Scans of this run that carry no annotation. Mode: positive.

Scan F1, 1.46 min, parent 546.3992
124.999 3
133.084 5
184.072 100
209.119 3
247.208 7
291.232 11
335.259 6
403.237 13
528.339 6
529.376 58

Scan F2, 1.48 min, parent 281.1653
121.030 3
122.030 4
123.035 3
149.023 52
150.026 79
151.028 100
205.087 6
206.092 8
207.090 21
281.166 40

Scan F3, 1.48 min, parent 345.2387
59.062 2
88.110 2
98.987 3
155.033 2
216.023 2
262.980 3
267.162 8
285.064 3
285.106 2
285.169 12
304.145 2
309.243 2
310.278 4
327.199 1
327.236 2
327.261 2
328.009 3
328.032 1
328.078 28
328.188 2
328.241 4
345.243 100

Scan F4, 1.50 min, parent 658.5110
89.059 2
133.084 2
177.110 2
184.069 2
229.220 1
415.254 1
417.258 1
473.258 1
518.317 1
529.213 1
623.299 3
640.380 1
641.293 7
641.456 2
641.489 4
641.524 3
658.508 100

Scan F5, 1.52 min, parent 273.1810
59.062 5
100.081 4
107.083 2
118.084 3
123.119 2
161.123 1
171.119 2
172.078 2
185.122 3
185.131 3
187.144 2
231.127 4
238.188 2
245.222 2
255.219 3
255.237 3
256.148 5
256.227 35
256.254 3
256.264 3
257.167 2
273.179 100

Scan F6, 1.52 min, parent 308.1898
76.023 7
116.021 6
121.098 6
123.116 5
137.091 7
142.026 6
151.098 19
161.126 12
162.019 18
179.047 29
233.055 5
233.071 9
245.226 30
255.209 14
266.958 5
267.161 100
273.215 42
290.251 8
291.188 11
291.229 32
291.249 27
291.268 6

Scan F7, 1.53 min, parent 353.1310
59.063 3
74.097 5
84.079 1
127.084 2
133.067 3
161.092 3
179.110 1
195.096 1
203.139 1
232.916 2
251.184 1
252.162 3
252.193 1
270.107 1
293.148 2
293.168 1
307.263 1
312.148 1
335.206 2
335.260 1
336.248 2
353.129 100

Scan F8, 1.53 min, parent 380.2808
60.083 3
102.127 100
149.021 6
251.045 15
256.965 5
279.091 8
279.166 4
338.957 4
345.187 6
345.286 4
363.311 18

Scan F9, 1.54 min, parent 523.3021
124.998 4
184.072 100
185.075 29
505.351 9

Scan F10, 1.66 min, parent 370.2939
71.088 5
85.103 4
88.115 5
119.085 4
121.067 16
131.084 3
133.090 9
141.071 3
142.077 6
157.099 34
165.092 20
203.103 6
203.145 18
227.127 100
285.232 5
317.245 4
329.167 17
329.238 6
335.294 9
353.188 3
353.270 25
370.296 100

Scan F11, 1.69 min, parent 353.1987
59.063 3
74.098 3
270.109 3
293.179 100
294.177 3
336.251 8
353.198 27

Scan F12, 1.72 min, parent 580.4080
184.072 26
282.281 4
284.291 14
300.294 4
301.142 46
302.143 50
302.305 43
504.346 3
522.354 100
531.276 3
563.329 7

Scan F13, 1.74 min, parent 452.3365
88.111 7
89.058 5
133.085 17
149.022 37
149.031 9
167.023 7
239.148 62
253.128 12
279.168 21
284.177 6
315.294 10
381.330 25
389.269 16
399.325 74
407.278 50
407.316 7
416.325 11
417.335 100
434.348 30
435.306 19
435.360 23
435.377 23

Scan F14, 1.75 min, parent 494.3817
86.094 8
88.112 100
163.018 7
167.990 6
184.072 13
283.173 9
409.155 7
434.134 7
434.268 12
435.277 29
453.308 7
459.333 7
476.234 36
477.247 8
477.287 35
477.364 6

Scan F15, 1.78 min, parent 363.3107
57.074 4
59.063 9
89.060 23
98.979 8
133.082 5
149.020 11
184.132 3
195.121 100
242.948 8
242.962 5
251.043 29
280.187 8
281.168 5
281.180 27
318.944 3
328.243 8
328.272 11
345.273 4
346.187 4
346.267 6

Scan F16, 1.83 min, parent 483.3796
119.084 3
131.088 2
220.129 3
235.149 5
236.148 9
238.159 4
283.174 3
302.304 2
331.144 8
332.144 10
342.281 2
342.305 2
363.162 3
363.189 5
423.120 4
423.201 10
423.249 6
442.319 4
466.217 10
466.239 8
466.378 16
483.382 100

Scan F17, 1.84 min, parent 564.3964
119.085 10
133.064 6
279.120 8
286.312 4
331.145 2
397.196 2
413.193 17
423.307 5
427.186 1
529.250 3
547.207 2
547.267 42
547.352 2
547.376 3
564.394 100

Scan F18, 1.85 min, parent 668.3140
521.142 5
577.215 9
595.225 11
608.321 9
633.279 10
651.278 100
651.348 5
668.316 34

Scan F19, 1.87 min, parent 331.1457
149.024 6
205.100 7
220.124 51
223.149 6
235.146 100
237.171 3
313.140 4
314.144 4
331.142 15

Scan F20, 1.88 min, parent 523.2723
59.062 14
104.107 3
184.072 15
185.076 3
339.293 1
340.312 1
446.265 1
463.191 1
505.345 7
521.609 2
521.671 2
523.270 100

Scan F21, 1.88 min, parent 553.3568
88.114 4
89.115 1
122.071 17
126.036 2
432.292 20
493.176 1
553.354 100

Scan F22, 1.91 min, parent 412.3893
59.063 45
88.113 3
100.110 3
283.172 4
289.163 4
293.177 4
324.323 3
349.318 3
354.315 4
354.335 3
377.306 10
412.390 100

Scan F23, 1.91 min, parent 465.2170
59.062 45
119.087 7
131.089 5
167.061 3
197.074 9
220.123 24
223.149 9
225.066 8
235.147 100
237.162 30
281.110 18
299.114 6
301.135 6
313.137 16
331.144 55
405.158 4
405.221 4
448.227 4
465.218 49

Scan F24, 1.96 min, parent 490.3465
59.064 100
88.111 19
100.115 72
213.110 15
256.963 82
299.264 18
327.277 37
417.214 63
429.211 21
455.343 66

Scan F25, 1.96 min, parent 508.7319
88.111 20
101.105 16
102.129 26
123.117 17
184.077 14
367.276 100
367.294 60
367.319 30
449.195 22

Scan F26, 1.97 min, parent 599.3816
107.047 3
133.081 3
163.111 10
184.078 3
203.142 4
217.165 3
219.174 33
321.200 3
346.171 7
346.197 8
364.183 18
364.199 7
435.235 6
436.238 3
470.230 64
512.353 17
526.290 74
531.274 3
532.341 3
564.360 4
582.349 3
599.386 100

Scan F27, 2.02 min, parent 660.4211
87.055 1
129.102 2
133.084 1
184.072 13
460.285 1
461.278 1
477.335 1
501.334 1
519.361 2
601.315 1
601.336 1
625.332 1
643.262 1
643.498 2
658.316 1
660.418 100

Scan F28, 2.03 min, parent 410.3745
59.062 19
59.088 2
88.109 1
95.088 1
102.128 1
132.144 1
149.020 1
265.133 2
352.313 2
369.214 2
375.269 4
375.328 2
392.312 1
393.215 5
393.338 5
410.371 100

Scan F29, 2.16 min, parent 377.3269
89.059 9
98.976 5
129.006 7
133.085 20
147.022 19
175.017 6
195.123 100
215.140 4
217.051 6
241.063 7
256.965 85
261.043 10
274.976 3
295.200 9
321.028 21
321.047 7
342.188 7
342.314 4
360.307 4

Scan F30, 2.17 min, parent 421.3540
88.115 30
89.062 20
133.087 29
143.117 22
158.102 9
160.128 9
161.130 11
195.094 12
211.146 10
216.177 19
227.173 18
231.012 25
239.147 100
256.967 14
257.000 20
279.221 8
294.229 12
300.992 9
312.240 18
361.228 14
403.340 10
404.308 27

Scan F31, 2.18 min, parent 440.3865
71.085 1
89.061 6
91.063 2
133.083 9
134.092 5
135.090 4
178.118 2
179.124 2
196.124 2
197.129 3
239.149 17
240.151 34
241.156 36
405.265 1
422.348 2
423.356 48
440.382 100

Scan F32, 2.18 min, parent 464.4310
88.113 54
147.064 2
171.138 2
191.103 2
281.053 2
297.077 4
303.234 38
310.306 2
321.239 11
341.035 6
343.025 4
345.208 3
429.303 4
431.096 3
446.308 2
447.107 2
447.124 3
447.293 4
447.313 16
447.332 3
464.431 100

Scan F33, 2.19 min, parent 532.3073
119.086 100
120.089 38
133.065 18
134.069 8
235.146 4
236.156 4
263.127 8
264.133 7
307.118 7
308.121 7
397.203 6
398.205 16
411.182 6
412.185 14

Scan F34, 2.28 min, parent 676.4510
146.165 2
184.072 16
274.275 1
385.348 2
420.382 1
535.393 1
575.414 1
676.451 100

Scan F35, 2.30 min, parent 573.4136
256.965 1
261.036 3
261.049 1
295.193 3
317.181 3
434.306 1
453.186 24
513.132 4
513.211 2
513.263 3
555.324 1
555.369 1
555.399 1
556.327 1
573.415 100

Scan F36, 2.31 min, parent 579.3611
301.141 100
301.213 20
579.364 25

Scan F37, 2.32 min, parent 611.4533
295.194 100
313.205 3
355.220 8
491.139 4
524.379 9
551.224 4
551.304 4
551.436 91
553.361 3
611.459 44

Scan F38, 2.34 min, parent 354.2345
59.064 5
85.103 6
87.045 5
102.091 4
103.073 8
119.080 5
121.103 6
149.128 4
223.124 9
225.101 5
252.174 4
271.120 4
295.195 100
296.191 16
301.214 6
313.211 8
319.253 23
336.294 10
337.261 8
337.296 13
337.315 13
354.234 54

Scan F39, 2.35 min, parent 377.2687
59.063 1
195.118 1
217.053 2
256.964 8
261.040 3
295.194 17
317.023 1
317.184 3
336.216 2
336.248 1
377.264 100

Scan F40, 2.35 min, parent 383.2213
83.051 4
119.086 35
147.080 3
147.116 7
191.187 3
301.138 100
301.211 23
323.170 6
323.234 3
365.314 7
365.329 4
366.319 9

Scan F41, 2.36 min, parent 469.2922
343.227 24
409.168 1
469.291 100

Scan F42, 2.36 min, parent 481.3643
59.059 2
301.140 2
340.296 2
340.314 1
356.062 1
377.208 1
377.236 5
440.321 6
440.338 1
445.359 2
463.321 1
464.130 1
464.349 1
481.367 100

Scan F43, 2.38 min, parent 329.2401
59.060 1
59.065 4
81.071 3
83.084 1
98.984 23
149.025 4
149.094 2
157.105 2
165.048 1
174.986 14
176.991 9
203.147 2
238.151 1
252.154 2
252.998 12
269.181 1
270.139 2
311.310 9
312.253 9
312.307 3
313.140 1
329.245 100

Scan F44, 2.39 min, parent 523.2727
59.062 12
184.075 1
211.088 1
235.149 3
267.123 1
301.139 1
331.152 1
354.325 1
366.317 1
403.207 2
436.344 1
463.183 1
463.212 2
463.324 1
506.361 1
521.607 1
523.273 100

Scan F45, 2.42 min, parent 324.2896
97.097 3
107.079 4
113.093 5
121.024 4
149.023 88
161.134 11
201.163 5
205.085 33
223.103 9
233.189 5
237.186 6
241.165 5
271.244 3
279.105 6
279.161 59
282.184 16
289.168 9
289.248 14
306.273 6
307.180 6
307.266 46
324.289 100

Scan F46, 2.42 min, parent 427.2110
59.062 2
105.031 5
149.027 1
185.117 3
255.123 2
307.183 2
307.233 2
324.330 2
345.213 5
345.226 3
367.198 7
367.278 2
381.325 3
382.287 1
382.319 1
383.168 5
383.191 1
386.018 4
409.304 3
409.350 4
410.316 3
427.216 100

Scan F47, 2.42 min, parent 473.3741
59.063 100
81.067 4
172.076 6
301.144 26
397.312 6
397.332 6
413.227 32
413.262 18
413.312 6
415.320 78
438.307 13
455.378 16
473.371 86

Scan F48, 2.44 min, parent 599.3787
107.047 1
107.055 1
119.083 2
163.117 4
203.145 1
217.051 1
217.066 1
217.165 2
219.179 8
261.044 1
308.123 9
321.218 9
321.247 4
353.216 1
364.184 4
470.222 15
470.250 4
479.192 5
526.296 8
539.153 3
599.370 100

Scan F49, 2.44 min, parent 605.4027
301.140 23
327.227 36
544.194 2
603.461 1
605.398 100

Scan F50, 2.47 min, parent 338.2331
59.062 100
60.065 11
60.081 32
84.086 9
101.064 5
197.093 3
200.131 5
205.083 7
209.132 8
237.120 11
254.191 15
280.090 8
296.208 8
297.205 8
320.300 4
321.238 4

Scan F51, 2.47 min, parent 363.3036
59.063 35
123.112 5
149.026 9
152.077 4
195.116 6
233.121 4
251.045 13
280.206 5
319.262 3
321.152 7
321.211 25
322.214 100
327.236 13
328.247 11
345.208 6
346.269 9
363.300 97

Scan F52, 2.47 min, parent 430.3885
311.292 95
389.284 4
389.346 4
395.334 7
412.314 10
413.295 7
413.339 3
413.368 4
430.390 100

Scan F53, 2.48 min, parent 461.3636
59.062 7
80.949 15
119.082 36
120.087 10
183.096 6
189.095 6
365.307 22
401.342 9
403.194 5
403.216 65
408.326 9
426.330 24
426.348 19
426.370 5
461.358 100

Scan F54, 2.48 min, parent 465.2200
197.061 3
197.078 5
205.099 5
220.121 25
223.152 17
225.067 11
235.147 100
237.164 21
249.168 5
281.111 6
299.107 10
301.133 3
313.132 3
313.150 7
325.218 5
331.143 86
345.205 19
361.210 14
404.203 7
405.212 8
405.235 8
465.215 35

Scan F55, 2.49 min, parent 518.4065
97.104 5
125.092 5
135.084 3
159.066 28
171.100 13
184.072 3
227.128 39
245.139 39
265.257 4
313.274 55
321.218 5
381.301 53
397.312 11
414.159 4
441.310 15
441.340 7
459.261 7
483.367 100
501.195 4
501.322 4
501.372 43

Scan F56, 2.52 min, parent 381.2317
321.209 100
322.212 4
363.302 8
381.228 12

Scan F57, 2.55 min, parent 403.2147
247.245 2
309.255 3
320.189 3
321.209 61
343.182 3
343.213 5
362.222 5
362.235 8
368.300 5
385.313 39
385.348 6
403.213 100

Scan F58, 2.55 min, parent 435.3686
89.060 16
89.066 13
133.089 15
141.091 7
147.115 7
239.149 86
351.315 31
375.221 5
381.301 16
394.142 22
399.316 6
399.334 11
400.328 94
417.341 100
418.218 11
418.342 11
435.372 80

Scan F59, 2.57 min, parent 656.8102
525.181 6
526.187 5
527.182 9
581.242 22
582.243 11
583.247 39
584.252 3
637.304 66
638.306 4
639.311 100
640.313 16
654.328 11
656.809 24

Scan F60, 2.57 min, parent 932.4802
581.239 13
637.304 100
654.329 43
932.487 12

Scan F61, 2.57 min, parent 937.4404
301.140 36
583.388 5
637.303 8
638.300 3
654.334 4
659.286 100
937.440 90

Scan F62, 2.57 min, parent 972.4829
525.179 4
581.241 21
637.303 100
638.311 17
654.331 43
655.336 5
972.481 25

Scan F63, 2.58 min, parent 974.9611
581.243 14
637.304 100
638.310 18
639.306 8
640.314 4
654.331 21
655.335 4
659.286 71
660.288 9
966.449 4
974.959 61

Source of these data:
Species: Homo sapiens
Sample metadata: treatment: BSA-oleate; genotype: vector control; strain: HuH-7_Lok; material: HuH-7_Lok liver cell line cells; dose: 200 µM oleate for 24 h; medium: delipidated serum DMEM
Data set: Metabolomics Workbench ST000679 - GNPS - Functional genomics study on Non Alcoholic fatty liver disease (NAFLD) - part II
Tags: Metabolomics Workbench, ST000679, MS analysis
